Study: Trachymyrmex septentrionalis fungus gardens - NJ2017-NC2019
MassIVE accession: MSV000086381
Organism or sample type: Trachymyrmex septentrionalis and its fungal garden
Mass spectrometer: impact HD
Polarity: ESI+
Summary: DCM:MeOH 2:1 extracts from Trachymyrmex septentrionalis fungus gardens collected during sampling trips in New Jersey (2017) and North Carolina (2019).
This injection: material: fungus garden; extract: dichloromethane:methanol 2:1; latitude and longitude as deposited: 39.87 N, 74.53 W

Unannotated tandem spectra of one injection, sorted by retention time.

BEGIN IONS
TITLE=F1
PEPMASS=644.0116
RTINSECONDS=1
562.0089 5
582.0182 6
602.0192 24
603.0211 6
644.0103 100
END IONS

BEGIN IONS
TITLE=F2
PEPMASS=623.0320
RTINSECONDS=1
289.9301 5
331.9415 8
351.9496 7
393.9625 17
413.9701 13
415.9657 12
455.9818 15
457.9790 5
475.9900 18
477.9849 33
540.0036 84
541.0082 10
558.0149 28
623.0312 100
END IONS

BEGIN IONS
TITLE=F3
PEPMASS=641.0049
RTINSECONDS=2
602.0234 100
603.0128 22
END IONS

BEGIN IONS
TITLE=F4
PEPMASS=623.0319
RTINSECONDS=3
289.9286 6
331.9428 9
351.9505 7
393.9615 19
413.9703 11
415.9664 9
455.9815 16
457.9781 5
475.9891 18
477.9850 29
540.0033 81
541.0038 9
558.0140 27
623.0306 100
END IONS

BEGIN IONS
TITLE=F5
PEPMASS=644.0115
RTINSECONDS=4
539.9990 5
602.0259 39
644.0081 100
END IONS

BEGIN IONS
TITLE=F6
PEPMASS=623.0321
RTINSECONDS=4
289.9297 6
331.9417 11
351.9500 6
393.9624 18
413.9691 13
415.9645 11
455.9822 14
457.9769 5
475.9890 17
477.9839 34
540.0034 86
541.0058 9
558.0143 29
623.0313 100
END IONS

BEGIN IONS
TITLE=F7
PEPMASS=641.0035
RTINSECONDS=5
602.0231 100
603.0339 12
622.0298 11
END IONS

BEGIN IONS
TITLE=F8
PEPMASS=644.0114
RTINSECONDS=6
393.9630 5
536.7982 5
540.0054 7
542.0059 6
602.0188 46
603.0418 5
644.0106 100
END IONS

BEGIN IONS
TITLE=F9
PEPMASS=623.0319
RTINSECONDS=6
289.9296 5
331.9428 8
351.9501 5
393.9633 19
413.9699 12
415.9654 11
455.9827 14
457.9786 5
475.9897 16
477.9857 30
540.0042 81
541.0059 8
558.0150 25
623.0310 100
END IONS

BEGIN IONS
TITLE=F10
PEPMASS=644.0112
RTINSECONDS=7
455.9923 5
602.0225 22
603.0167 6
637.9796 4
639.9677 4
644.0137 100
END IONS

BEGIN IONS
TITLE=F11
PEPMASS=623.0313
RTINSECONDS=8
287.9350 5
289.9311 5
331.9430 11
351.9489 9
393.9628 19
413.9693 10
415.9653 12
455.9818 17
475.9897 19
477.9840 32
540.0037 84
541.0052 10
558.0145 29
623.0318 100
END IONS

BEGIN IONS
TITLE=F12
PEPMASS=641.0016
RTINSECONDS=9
602.0195 100
603.0081 20
641.0085 23
END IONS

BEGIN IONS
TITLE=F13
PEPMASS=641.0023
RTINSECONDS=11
518.0066 12
540.0141 13
582.0176 10
583.0165 10
602.0234 100
603.0238 22
640.9974 15
END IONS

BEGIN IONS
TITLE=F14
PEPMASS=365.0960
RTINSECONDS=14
157.0099 3
175.0330 5
185.0197 2
191.0026 2
193.0333 2
203.0322 39
204.0352 3
209.0138 3
211.0467 2
229.0135 2
249.0661 2
251.0289 2
327.1017 6
365.0957 100
END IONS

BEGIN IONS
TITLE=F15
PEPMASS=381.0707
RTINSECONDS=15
98.9421 33
116.9548 9
128.9572 13
130.9744 9
138.0275 9
148.9833 9
160.9876 20
191.0009 52
203.0317 24
205.0493 20
209.0135 100
210.0187 8
227.0267 30
343.0801 36
END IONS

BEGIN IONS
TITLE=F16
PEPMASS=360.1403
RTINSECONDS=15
84.9929 100
96.9946 27
108.9968 30
115.0077 13
127.0094 81
145.0227 78
156.0095 10
163.0356 15
172.0261 20
187.0314 16
190.9995 10
205.0486 15
209.0154 12
239.0259 11
END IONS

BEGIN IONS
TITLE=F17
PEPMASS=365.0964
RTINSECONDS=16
84.9931 4
135.0030 3
147.0025 4
172.0255 9
175.0350 12
177.0203 6
191.0001 5
203.0319 38
204.0385 4
209.0126 8
227.0264 3
251.0259 4
363.1180 13
365.0955 100
END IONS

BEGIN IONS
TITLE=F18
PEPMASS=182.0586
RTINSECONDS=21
91.0195 100
93.0345 6
95.0153 23
97.9353 8
107.0160 12
109.0330 9
113.9339 16
118.0346 6
119.0196 47
123.0135 50
124.0157 6
131.9465 6
136.0478 43
147.0175 8
END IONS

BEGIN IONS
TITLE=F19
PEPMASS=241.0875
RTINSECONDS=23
84.0449 96
107.0542 39
128.0785 100
164.0588 36
174.9646 39
196.0743 95
END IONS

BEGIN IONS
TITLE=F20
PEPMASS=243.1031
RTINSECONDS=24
84.0442 9
98.0641 4
114.0257 5
128.0757 7
144.0706 4
196.0754 13
217.0152 5
241.1373 100
243.1008 15
END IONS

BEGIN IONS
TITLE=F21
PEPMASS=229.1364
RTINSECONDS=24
70.0268 8
96.0461 11
114.0247 12
114.0586 6
121.0352 5
124.0474 6
142.0591 100
143.0605 8
229.1368 87
END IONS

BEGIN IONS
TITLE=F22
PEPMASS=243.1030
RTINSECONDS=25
79.0172 4
84.0455 13
107.0138 5
126.0612 5
128.0770 13
168.0796 6
172.0716 5
184.9443 5
196.0757 15
197.0751 5
217.0175 5
241.0904 8
241.1372 100
243.1024 11
END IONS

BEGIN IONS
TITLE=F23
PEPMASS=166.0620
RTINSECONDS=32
84.9235 15
91.0208 9
93.0360 8
95.0154 4
103.0214 67
104.0236 5
107.0191 5
107.0401 6
120.0499 100
121.0552 7
END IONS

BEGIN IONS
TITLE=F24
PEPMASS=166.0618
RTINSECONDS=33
76.9999 6
79.0174 15
80.9091 5
84.9239 24
91.0196 11
93.0374 10
95.0171 5
103.0212 100
104.0250 7
107.0177 5
108.0232 5
120.0501 98
121.0555 5
END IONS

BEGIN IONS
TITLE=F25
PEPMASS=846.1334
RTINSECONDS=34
223.0801 7
225.0907 100
226.0949 25
227.1061 26
228.1107 4
644.0073 34
645.0114 5
END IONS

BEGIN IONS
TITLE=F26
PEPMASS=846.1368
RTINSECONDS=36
223.0750 19
224.0749 4
225.0906 100
226.0943 19
227.0721 4
227.1063 67
228.1113 16
644.0115 57
645.0193 9
END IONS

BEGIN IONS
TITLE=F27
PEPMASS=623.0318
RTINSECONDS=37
289.9297 6
331.9431 11
351.9499 9
393.9629 18
413.9689 12
415.9657 12
455.9822 16
457.9781 5
475.9886 19
477.9852 32
540.0040 87
541.0063 10
558.0143 28
623.0316 100
END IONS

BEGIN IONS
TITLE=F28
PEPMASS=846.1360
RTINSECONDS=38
223.0390 5
223.0755 48
224.0754 8
225.0910 100
226.0949 27
227.0695 5
227.1071 87
228.1082 9
622.0328 5
644.0115 48
645.0165 9
END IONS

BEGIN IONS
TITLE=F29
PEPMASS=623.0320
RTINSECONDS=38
289.9297 6
331.9426 11
351.9499 8
393.9637 21
413.9695 14
415.9662 14
455.9835 16
457.9780 6
475.9901 20
477.9851 33
540.0037 87
541.0070 9
558.0154 30
623.0318 100
END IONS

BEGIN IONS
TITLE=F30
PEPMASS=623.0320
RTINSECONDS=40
289.9298 6
331.9424 11
351.9513 10
353.9458 5
393.9640 21
413.9708 13
415.9663 13
455.9832 18
475.9893 19
477.9853 36
540.0039 91
541.0068 11
558.0147 29
623.0319 100
END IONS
